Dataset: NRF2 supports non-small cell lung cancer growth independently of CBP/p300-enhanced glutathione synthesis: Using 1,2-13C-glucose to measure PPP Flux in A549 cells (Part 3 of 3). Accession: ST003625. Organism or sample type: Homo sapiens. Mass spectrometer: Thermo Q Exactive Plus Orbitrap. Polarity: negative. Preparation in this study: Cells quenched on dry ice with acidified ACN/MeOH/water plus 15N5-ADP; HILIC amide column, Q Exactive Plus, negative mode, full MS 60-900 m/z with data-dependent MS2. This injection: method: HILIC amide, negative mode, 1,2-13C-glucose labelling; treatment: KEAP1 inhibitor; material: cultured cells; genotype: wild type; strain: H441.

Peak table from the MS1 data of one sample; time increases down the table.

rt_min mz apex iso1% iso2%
4.79 615.147 4.9e5 54 -
4.79 113.935 4.8e5 - -
4.79 225.099 4.4e5 - -
4.79 404.033 3.6e5 - -
4.79 283.562 3.5e5 - -
4.79 179.019 3.4e5 - -
4.79 390.073 3.3e5 - -
4.80 88.039 3.5e6 - -
4.80 566.124 3.5e6 24 13
4.80 317.986 1.1e6 28 23
4.80 537.044 1.1e6 46 20
4.80 322.045 9.4e5 30 20
4.80 133.008 7.7e5 - -
4.80 291.084 5.5e5 - -
4.80 473.081 3.7e5 - -
4.80 79.956 3.7e5 - -
4.80 405.092 3.0e5 - -
4.80 339.041 2.7e5 - -
4.80 141.010 2.6e5 - -
4.80 337.035 3.2e6 - -
4.80 535.038 1.2e6 29 -
4.80 117.018 8.6e5 - -
4.80 117.009 8.1e5 - -
4.80 132.963 7.9e5 - -
4.80 268.916 7.1e5 - -
4.80 231.027 3.4e5 - -
4.80 217.083 3.3e5 - -
4.80 96.974 3.0e5 - -
4.81 197.894 7.9e5 - -
4.81 307.115 7.6e5 - -
4.81 252.952 6.6e5 - -
4.81 324.973 6.5e5 - -
4.81 326.980 6.3e5 - -
4.81 270.922 4.7e5 - -
4.81 235.056 4.2e5 - -
4.81 194.900 3.8e5 - -
4.81 238.905 3.2e5 - -
4.81 353.040 3.1e5 - -
4.81 328.987 3.0e5 - -
4.81 298.926 2.7e5 - -
4.81 254.900 4.2e6 - -
4.81 303.083 1.9e6 15 23
4.81 310.958 1.9e6 11 -
4.81 325.035 1.6e6 15 -
4.81 314.971 8.7e5 - -
4.81 354.984 5.2e5 - -
4.81 229.083 3.7e5 - -
4.81 461.073 2.7e5 - -
4.82 312.964 2.7e6 6 -
4.82 256.907 2.6e6 - -
4.82 91.030 1.8e6 - -
4.82 117.009 8.1e5 - -
4.82 265.043 6.5e5 - -
4.82 194.905 5.8e5 - -
4.82 136.964 4.8e5 - -
4.82 487.100 4.4e5 50 -
4.82 417.012 3.9e5 - -
4.82 125.899 3.8e5 - -
4.82 360.955 3.4e5 - -
4.82 130.086 2.1e6 - -
4.82 114.935 1.3e6 - -
4.82 133.063 8.5e5 - -
4.82 547.122 5.9e5 39 -
4.82 432.985 5.9e5 - -
4.82 138.970 4.3e5 - -
4.82 225.008 4.2e5 - -
4.82 255.900 4.1e5 - -
4.82 288.997 4.1e5 - -
4.82 257.907 3.1e5 - -
4.82 308.969 2.9e5 - -
4.82 141.070 2.8e5 - -
4.83 89.023 4.5e6 - -
4.83 142.019 1.6e6 - -
4.83 136.023 1.4e6 - -
4.83 342.975 1.4e6 - -
4.83 178.884 1.1e6 - -
4.83 286.918 8.7e5 - -
4.83 340.968 8.5e5 - -
4.83 491.049 7.7e5 - -
4.83 489.042 7.4e5 - -
4.83 344.982 4.2e5 - -
4.83 519.052 3.7e5 - -
4.83 232.952 3.5e5 - -
4.83 141.021 2.8e5 - -
4.83 324.964 3.5e6 9 -
4.83 155.001 3.1e6 - -
4.83 266.900 3.1e6 - -
4.83 114.055 2.6e6 - -
4.83 322.958 2.6e6 8 -
4.83 326.971 1.2e6 - -
4.83 284.911 1.2e6 10 -
4.83 65.013 1.2e6 - -
4.83 134.046 1.0e6 - -
4.83 503.049 8.8e5 - -
4.83 501.042 8.5e5 - -
4.83 90.046 8.4e5 - -
4.83 112.050 5.5e5 - -
4.83 415.063 4.4e5 - -
4.83 521.059 4.1e5 - -
4.83 291.971 3.6e5 - -
4.83 234.941 3.4e5 - -
4.83 267.901 3.1e5 - -
4.83 372.985 2.9e5 - -
4.84 336.964 3.8e6 12 -
4.84 334.958 2.3e6 14 -
4.84 268.907 2.3e6 10 -
4.84 354.975 1.7e6 14 -
4.84 338.971 1.4e6 - -
4.84 352.968 1.2e6 - -
4.84 148.964 9.2e5 - -
4.84 150.970 6.1e5 - -
4.84 356.981 5.6e5 - -
4.84 246.941 4.0e5 - -
4.84 260.089 3.6e5 - -
4.84 236.948 3.5e5 - -
4.84 226.942 3.2e5 - -
4.84 125.899 3.0e5 - -
4.84 63.118 2.9e5 - -
4.84 248.948 2.8e5 - -
4.84 366.984 2.7e5 - -
4.84 116.042 2.7e5 - -
4.84 457.051 8.1e5 27 -
4.84 246.959 5.2e5 - -
4.85 431.027 8.3e5 - -
4.85 459.057 7.4e5 - -
4.85 244.952 6.3e5 - -
4.85 447.058 4.7e5 - -
4.85 282.953 4.6e6 6 3
4.85 289.068 4.3e6 15 3
4.85 284.960 3.6e6 - -
4.85 261.020 3.0e6 10 12
4.85 271.057 1.9e6 14 -
4.85 63.118 5.2e5 - -
4.85 592.047 3.6e5 - -
4.85 178.921 3.3e5 - -
4.85 403.998 2.8e5 - -
4.85 256.945 2.8e5 - -
4.86 571.068 4.3e6 37 20
4.86 63.007 7.5e5 - -
4.86 590.040 6.4e5 - -
4.86 225.003 5.7e5 - -
4.86 216.918 5.5e5 - -
4.86 591.043 4.6e5 - -
4.86 79.956 4.3e5 - -
4.86 593.050 3.3e5 - -
4.86 445.053 2.9e6 22 -
4.86 566.051 1.9e6 - -
4.86 565.048 1.9e6 - -
4.86 176.916 1.1e6 - -
4.86 589.037 8.2e5 - -
4.86 115.039 8.2e5 - -
4.86 195.926 7.4e5 - -
4.86 158.938 6.9e5 - -
4.86 212.971 6.9e5 - -
4.86 133.008 6.8e5 - -
4.86 402.995 5.4e5 - -
4.86 280.104 5.1e5 - -
4.86 259.013 4.5e5 - -
4.86 63.230 3.8e5 - -
4.86 219.062 2.7e5 - -
4.86 63.341 2.6e5 - -
4.87 97.958 1.6e6 - -
4.87 216.909 5.2e5 - -
4.87 178.963 3.6e5 - -
4.87 61.017 4.9e6 - -
4.87 174.937 2.0e6 - -
4.87 337.906 3.4e5 - -
4.88 358.997 2.9e6 8 7
4.88 91.030 1.8e6 - -
4.88 356.990 1.6e6 11 -
4.88 196.885 1.1e6 - -
4.88 268.013 5.0e5 - -
4.88 295.894 4.7e5 - -
4.88 163.051 3.4e5 - -
4.88 117.009 9.0e5 - -
4.88 266.958 8.2e5 - -
4.88 296.969 6.8e5 - -
4.88 112.050 6.6e5 - -
4.88 295.025 5.7e5 - -
4.88 268.965 3.8e5 - -
4.88 103.030 3.3e5 - -
4.88 284.008 2.8e5 - -
4.89 156.981 3.3e6 - -
4.89 259.022 2.8e6 17 -
4.89 210.991 4.4e5 - -
4.89 389.007 3.9e5 - -
4.89 274.872 3.1e5 - -
4.89 136.023 1.6e6 - -
4.89 114.935 1.3e6 - -
4.89 254.900 1.1e6 - -
4.89 125.899 5.9e5 - -
4.89 250.046 4.1e5 - -
4.89 246.020 3.1e5 - -
4.89 134.019 3.0e5 - -
4.89 184.037 2.9e5 - -
4.90 203.067 9.5e5 - -
4.90 337.035 5.2e5 - -
4.90 360.955 5.0e5 - -
4.90 145.013 4.1e5 - -
4.90 231.014 3.2e5 - -
4.90 291.040 1.5e6 - -
4.90 292.043 5.1e5 - -
4.90 266.020 4.8e5 - -
4.90 233.030 4.4e5 - -
4.90 297.003 4.4e5 - -
4.90 163.024 3.1e5 - -
4.90 290.037 3.1e5 - -
4.90 190.998 2.7e5 - -
4.91 89.023 4.9e6 - -
4.91 155.001 3.7e6 - -
4.91 236.023 2.5e6 10 5
4.91 237.007 1.4e6 - -
4.91 209.009 1.3e6 11 -
4.91 116.933 9.7e5 - -
4.91 426.022 9.0e5 - -
4.91 212.979 9.0e5 - -
4.91 165.018 7.9e5 - -
4.91 236.030 6.9e5 - -
4.91 252.004 6.5e5 - -
4.91 427.026 6.2e5 - -
4.91 359.006 4.6e5 - -
4.91 232.004 3.5e5 - -
4.91 135.970 3.2e5 - -
4.91 95.980 3.0e5 - -
4.91 357.000 3.0e5 - -
4.91 265.043 2.7e5 - -
4.91 61.017 5.0e6 - -
4.91 337.083 2.6e6 13 10
4.91 133.008 1.0e6 - -
4.91 132.965 7.5e5 - -
4.91 259.057 3.0e5 - -
4.92 127.000 4.8e6 - -
4.92 123.901 1.6e6 - -
4.92 114.935 1.5e6 - -
4.92 209.030 1.5e6 9 -
4.92 223.020 5.6e5 - -
4.92 158.911 5.2e5 - -
4.92 304.061 2.9e5 - -
4.92 273.986 2.8e5 - -
4.92 133.063 1.1e6 8 -
4.92 305.045 1.0e6 14 8
4.92 118.997 7.7e5 - -
4.92 125.899 4.9e5 - -
4.92 127.896 2.7e5 - -
4.93 61.017 4.9e6 - -
4.93 88.039 3.1e6 - -
4.93 133.008 1.1e6 - -
4.93 134.046 1.0e6 - -
4.93 101.023 9.9e5 - -
4.93 331.948 3.8e5 - -
4.93 236.988 3.3e5 - -
4.93 147.029 2.0e6 - -
4.93 149.008 8.6e5 - -
4.93 232.939 4.7e5 - -
4.93 160.911 4.5e5 - -
4.93 281.045 2.8e5 - -
4.93 82.953 1.2e6 - -
4.93 334.126 1.2e6 14 -
4.93 248.023 5.7e5 - -
4.93 129.018 5.2e5 - -
4.93 134.894 2.8e5 - -
4.94 146.045 3.5e6 6 -
4.94 190.035 9.9e5 - -
4.94 91.030 1.9e6 - -
4.94 116.927 1.8e6 - -
4.94 275.089 1.5e6 - -
4.94 128.034 5.1e5 - -
4.94 211.005 5.0e5 - -
4.94 288.084 3.6e5 - -
4.94 371.538 3.6e5 - -
4.94 145.061 3.1e5 - -
4.94 247.046 2.8e5 - -
4.95 222.014 4.8e5 - -
4.95 581.087 4.6e5 25 -
4.95 372.040 3.2e5 - -
4.95 259.971 3.0e5 - -
4.95 237.988 5.1e5 - -
4.96 291.040 2.7e6 27 25
4.96 204.033 2.8e5 - -
4.96 289.033 4.5e6 16 -
4.96 89.023 4.3e6 - -
4.96 114.055 2.3e6 - -
4.96 123.901 1.4e6 - -
4.96 555.083 8.0e5 - -
4.96 402.995 6.6e5 - -
4.96 388.959 4.7e5 - -
4.96 390.965 4.1e5 - -
4.96 217.989 3.7e5 - -
4.96 323.057 3.0e5 - -
4.96 175.024 2.8e5 - -
4.96 372.542 2.8e5 - -
4.97 423.032 1.1e6 - -
4.97 204.014 7.8e5 - -
4.97 557.090 4.7e5 - -
4.97 406.062 3.3e5 - -
4.97 362.017 3.3e5 - -
4.97 321.050 3.1e5 - -
4.97 197.894 5.4e5 - -
4.97 433.025 3.7e5 - -
4.97 364.968 4.8e6 14 -
4.97 264.039 4.5e6 - -
4.97 363.020 4.5e6 - -
4.97 61.017 4.3e6 - -
4.97 96.959 2.3e6 - -
4.97 451.036 1.8e6 12 -
4.97 421.025 1.4e6 14 -
4.97 527.079 1.4e6 - -
4.97 399.064 1.3e6 - -
4.97 530.089 1.1e6 - -
4.97 203.014 1.0e6 - -
4.97 322.054 9.0e5 - -
4.97 363.010 8.5e5 - -
4.97 210.991 7.5e5 - -
4.97 287.025 6.7e5 - -
4.97 385.002 6.4e5 - -
4.97 343.020 4.6e5 - -
4.97 162.968 4.5e5 - -
4.97 359.006 4.1e5 - -
4.97 403.998 3.4e5 - -
4.97 447.022 3.0e5 - -
4.97 533.097 2.9e5 - -
4.97 435.042 2.8e5 - -
4.98 453.042 1.2e6 - -
4.98 347.046 1.1e6 - -
4.98 284.911 7.0e5 - -
4.98 239.982 6.5e5 - -
4.98 553.075 4.9e5 - -
4.98 286.918 4.3e5 - -
4.98 360.955 4.1e5 - -
4.98 422.986 3.3e5 - -
4.98 363.965 3.2e5 - -
4.98 274.873 3.1e5 - -
4.99 182.033 2.7e5 - -
4.99 61.017 4.9e6 - -
4.99 194.905 1.4e6 - -
4.99 198.955 1.0e6 - -
4.99 224.971 8.3e5 - -
4.99 154.965 7.6e5 - -
4.99 84.950 4.5e5 - -
4.99 125.899 3.8e5 - -
4.99 581.135 3.6e5 - -
4.99 152.985 3.5e5 - -
5.00 114.055 2.2e6 - -
5.00 610.113 8.3e5 27 16
5.00 304.553 6.7e5 - -
5.00 261.073 4.6e6 11 5
5.00 155.001 3.9e6 - -
5.00 88.987 3.7e6 - -
5.00 91.030 1.6e6 - -
5.00 105.037 5.2e5 - -
5.01 287.922 3.9e5 - -
5.01 448.109 5.7e5 - -
5.01 122.984 2.1e6 - -
5.02 323.078 4.6e5 - -
5.02 167.046 3.0e5 - -
5.02 229.046 4.7e6 13 14
5.02 135.029 2.7e6 13 34
5.02 165.040 1.0e6 - -
5.02 146.045 9.3e5 - -
5.02 324.083 7.8e5 - -
5.02 463.102 7.4e5 - -
5.02 189.051 3.5e5 - -
5.03 61.017 5.1e6 - -
5.03 195.050 3.0e6 - -
5.03 71.013 2.8e6 - -
5.03 132.029 2.7e6 - -
5.03 154.061 2.2e6 8 -
5.03 113.034 8.0e5 - -
5.03 243.077 7.1e5 - -
5.03 218.035 3.4e5 - -
5.03 323.057 2.8e5 - -
5.03 60.520 4.9e5 - -
5.03 507.149 3.0e5 - -
5.03 302.065 2.8e5 - -
5.03 260.125 2.7e5 - -
5.04 122.984 4.8e6 - -
5.04 411.130 1.9e6 16 -
5.04 72.992 1.4e6 - -
5.04 166.043 1.2e6 - -
5.04 319.044 1.2e6 - -
5.04 196.054 1.2e6 - -
5.04 239.016 7.5e5 - -
5.04 125.899 5.0e5 - -
5.04 134.019 4.5e5 - -
5.04 630.194 3.0e5 - -
5.04 67.580 2.8e5 - -
5.04 225.065 2.0e6 - -
5.04 91.030 1.8e6 - -
5.04 791.279 8.8e5 32 -
5.04 229.031 8.5e5 23 -
5.04 320.047 4.7e5 - -
5.04 72.016 2.9e5 - -
5.05 88.987 3.9e6 - -
5.05 594.197 1.2e6 - -
5.05 196.975 1.1e6 - -
5.05 169.039 5.4e5 - -
5.05 351.109 4.1e5 - -
5.05 182.058 2.8e5 - -
5.05 690.058 2.8e5 - -
5.05 344.024 2.0e6 62 -
